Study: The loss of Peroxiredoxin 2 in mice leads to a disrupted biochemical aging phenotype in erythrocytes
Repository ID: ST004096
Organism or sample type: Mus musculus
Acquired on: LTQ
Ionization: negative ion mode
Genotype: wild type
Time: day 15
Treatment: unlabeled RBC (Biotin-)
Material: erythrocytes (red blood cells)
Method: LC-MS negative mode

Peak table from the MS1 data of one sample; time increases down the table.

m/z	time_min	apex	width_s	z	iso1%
614.6	5.64	4.2e3	5	-	-
826.2	5.64	3.7e3	3	-	-
569.7	5.65	1.0e4	2	-	-
791.8	5.65	1.0e4	2	-	-
217.1	5.65	5.6e3	4	-	-
539.8	5.65	5.5e3	7	-	-
156.1	5.65	4.3e3	2	-	-
251.6	5.65	3.9e3	4	-	-
542.2	5.65	3.9e3	2	-	-
182.2	5.66	1.2e4	3	-	-
167.1	5.66	1.1e4	38	-	-
507.4	5.66	1.0e4	3	-	-
354.8	5.66	9.2e3	6	-	-
477.5	5.66	9.2e3	3	-	-
242.3	5.66	9.2e3	5	-	-
709.0	5.66	6.5e3	3	-	-
140.2	5.66	3.6e3	10	-	-
573.5	5.66	2.9e3	2	-	-
642.6	5.66	2.9e3	2	-	-
372.5	5.66	1.1e4	5	-	-
887.5	5.66	9.4e3	4	-	-
155.1	5.66	8.0e3	17	-	-
903.6	5.66	7.1e3	3	1	78
708.4	5.66	5.5e3	4	-	-
762.8	5.67	9.7e3	2	-	-
618.5	5.67	5.8e3	5	-	-
238.2	5.67	5.2e3	2	-	-
582.8	5.67	3.9e3	4	-	-
459.6	5.67	8.0e3	8	-	-
374.3	5.67	7.1e3	7	-	-
168.2	5.67	6.8e3	32	-	-
424.5	5.67	6.7e3	2	-	-
763.5	5.67	6.5e3	4	-	-
886.0	5.67	6.1e3	5	-	-
694.5	5.67	5.5e3	3	-	-
480.6	5.67	5.1e3	4	-	-
878.5	5.67	4.9e3	6	-	-
384.4	5.67	4.7e3	7	-	-
355.8	5.67	4.1e3	4	-	-
653.5	5.67	3.8e3	3	-	-
579.9	5.67	3.3e3	4	-	-
864.3	5.67	3.3e3	5	-	-
421.5	5.67	3.1e3	2	-	-
821.1	5.68	1.2e4	6	-	-
844.2	5.68	1.2e4	6	-	-
359.4	5.68	1.1e4	15	-	-
795.1	5.68	1.1e4	5	-	-
399.2	5.68	1.1e4	4	-	-
474.3	5.68	8.1e3	4	-	-
848.5	5.68	7.1e3	8	1	74
291.3	5.68	6.6e3	3	-	-
287.3	5.68	5.8e3	5	-	-
802.3	5.68	5.5e3	6	-	-
661.6	5.68	5.5e3	5	-	-
652.8	5.68	4.6e3	2	-	-
210.5	5.68	4.6e3	3	-	-
261.2	5.68	4.6e3	6	-	-
170.2	5.68	4.5e3	16	-	-
414.4	5.68	4.1e3	2	-	-
272.3	5.68	3.9e3	3	-	-
891.3	5.68	3.8e3	4	-	-
697.5	5.68	3.8e3	4	-	-
441.4	5.69	1.3e4	2	-	-
526.3	5.69	9.9e3	4	-	-
442.5	5.69	8.4e3	9	-	-
817.5	5.69	7.9e3	5	-	-
419.4	5.69	7.6e3	14	-	-
267.4	5.69	6.2e3	4	-	-
428.7	5.69	4.5e3	8	-	-
263.3	5.69	4.2e3	12	-	-
609.5	5.69	3.4e3	2	-	-
204.2	5.69	2.9e3	3	-	-
193.9	5.69	2.8e3	5	-	-
625.0	5.69	2.6e3	4	-	-
527.4	5.69	1.3e4	3	-	-
452.3	5.69	1.0e4	2	-	-
693.9	5.69	1.0e4	12	-	-
408.7	5.69	6.2e3	6	-	-
388.6	5.69	5.3e3	3	-	-
397.7	5.69	5.1e3	4	-	-
390.5	5.69	4.9e3	3	-	-
495.2	5.69	4.6e3	8	-	-
377.5	5.69	2.7e3	4	-	-
830.4	5.70	6.9e3	4	-	-
803.3	5.70	4.9e3	4	-	-
203.1	5.70	4.6e3	17	-	-
455.6	5.70	4.4e3	4	-	-
597.1	5.70	4.3e3	6	-	-
430.4	5.70	3.4e3	4	-	-
544.1	5.70	2.5e3	3	-	-
506.6	5.71	1.2e4	6	-	-
829.9	5.71	7.6e3	5	-	-
679.4	5.71	5.7e3	2	-	-
223.2	5.71	4.6e3	23	-	-
387.1	5.71	4.4e3	6	-	-
826.1	5.71	4.3e3	3	-	-
632.8	5.71	4.3e3	3	-	-
658.5	5.71	3.7e3	4	-	-
289.3	5.71	3.4e3	5	-	-
714.5	5.71	2.6e3	3	-	-
680.7	5.72	1.1e4	7	-	-
805.4	5.72	7.6e3	3	-	-
890.1	5.72	6.4e3	4	-	-
675.7	5.72	4.8e3	5	-	-
455.3	5.72	4.2e3	6	-	-
274.4	5.72	4.0e3	6	-	-
626.7	5.72	3.6e3	2	-	-
192.2	5.72	3.5e3	7	-	-
766.5	5.72	3.1e3	3	-	-
630.5	5.72	2.7e3	5	-	-
266.3	5.72	2.5e3	4	-	-
656.5	5.72	2.2e3	4	-	-
240.2	5.72	2.1e3	4	-	-
848.2	5.72	9.6e3	5	-	-
328.5	5.72	8.5e3	5	-	-
538.6	5.72	7.5e3	7	-	-
357.0	5.72	7.5e3	6	-	-
637.7	5.72	7.1e3	8	-	-
421.2	5.72	6.3e3	2	-	-
738.4	5.72	5.6e3	4	-	-
838.3	5.72	5.4e3	5	-	-
216.2	5.72	4.7e3	2	-	-
881.8	5.72	4.3e3	6	-	-
525.4	5.72	3.8e3	4	-	-
394.7	5.72	3.8e3	2	-	-
429.5	5.72	2.0e3	3	-	-
689.3	5.73	9.0e3	7	-	-
369.4	5.73	7.9e3	2	-	-
393.5	5.73	7.5e3	15	-	-
471.5	5.73	6.8e3	4	-	-
708.5	5.73	5.9e3	3	-	-
815.5	5.73	4.1e3	5	-	-
370.6	5.73	3.8e3	11	-	-
502.5	5.73	3.4e3	7	-	-
662.7	5.74	1.1e4	8	-	-
399.0	5.74	8.5e3	5	-	-
356.3	5.74	7.1e3	2	-	-
710.4	5.74	6.1e3	3	-	-
439.4	5.74	6.0e3	8	-	-
564.1	5.74	3.7e3	3	-	-
604.1	5.74	1.2e4	4	-	-
152.2	5.74	1.0e4	46	-	-
723.6	5.74	6.9e3	6	-	-
665.8	5.74	4.9e3	22	-	-
828.4	5.74	2.1e3	2	-	-
604.7	5.75	1.1e4	3	1	37
464.5	5.75	8.8e3	8	-	-
619.0	5.75	6.6e3	2	-	-
567.9	5.75	4.1e3	4	-	-
745.6	5.75	3.5e3	2	-	-
578.4	5.75	3.4e3	2	-	-
673.8	5.75	2.5e3	4	-	-
511.8	5.76	1.1e4	2	-	-
660.7	5.76	9.0e3	7	-	-
628.4	5.76	8.5e3	7	-	-
436.5	5.76	6.7e3	4	-	-
375.3	5.76	6.4e3	21	-	-
234.3	5.76	5.0e3	10	-	-
638.1	5.76	4.9e3	5	-	-
520.5	5.76	4.4e3	13	-	-
429.3	5.76	4.2e3	4	-	-
901.6	5.76	3.9e3	3	-	-
669.8	5.76	3.4e3	5	-	-
819.7	5.76	1.2e4	2	-	-
659.5	5.76	9.8e3	15	-	-
392.9	5.76	8.9e3	3	-	-
340.4	5.76	8.7e3	5	-	-
724.3	5.76	5.2e3	14	-	-
466.3	5.76	5.1e3	10	-	-
368.4	5.76	4.7e3	4	-	-
677.8	5.76	4.5e3	7	-	-
687.4	5.76	4.5e3	5	-	-
442.5	5.76	4.3e3	4	-	-
298.4	5.77	1.3e4	3	-	-
731.6	5.77	1.1e4	3	-	-
507.7	5.77	7.4e3	4	1	52
148.2	5.77	7.3e3	32	-	-
658.5	5.77	5.6e3	2	-	-
235.3	5.77	5.6e3	3	-	-
386.3	5.77	5.4e3	3	-	-
681.8	5.77	4.8e3	12	-	-
597.6	5.77	4.5e3	6	-	-
796.5	5.77	4.4e3	7	-	-
826.4	5.77	4.4e3	10	1	61
408.4	5.77	3.8e3	5	-	-
414.3	5.77	2.9e3	4	-	-
497.7	5.78	1.3e4	5	-	-
888.2	5.78	9.0e3	14	-	-
358.4	5.78	9.0e3	3	-	-
816.3	5.78	8.2e3	5	-	-
338.7	5.78	7.1e3	5	-	-
413.3	5.78	6.3e3	9	-	-
425.4	5.78	6.3e3	13	-	-
765.1	5.78	5.6e3	3	-	-
509.4	5.78	4.6e3	5	-	-
237.2	5.78	4.4e3	19	-	-
156.2	5.78	4.0e3	14	-	-
749.6	5.78	3.1e3	5	-	-
629.7	5.78	2.6e3	4	-	-
236.3	5.79	1.2e4	6	-	-
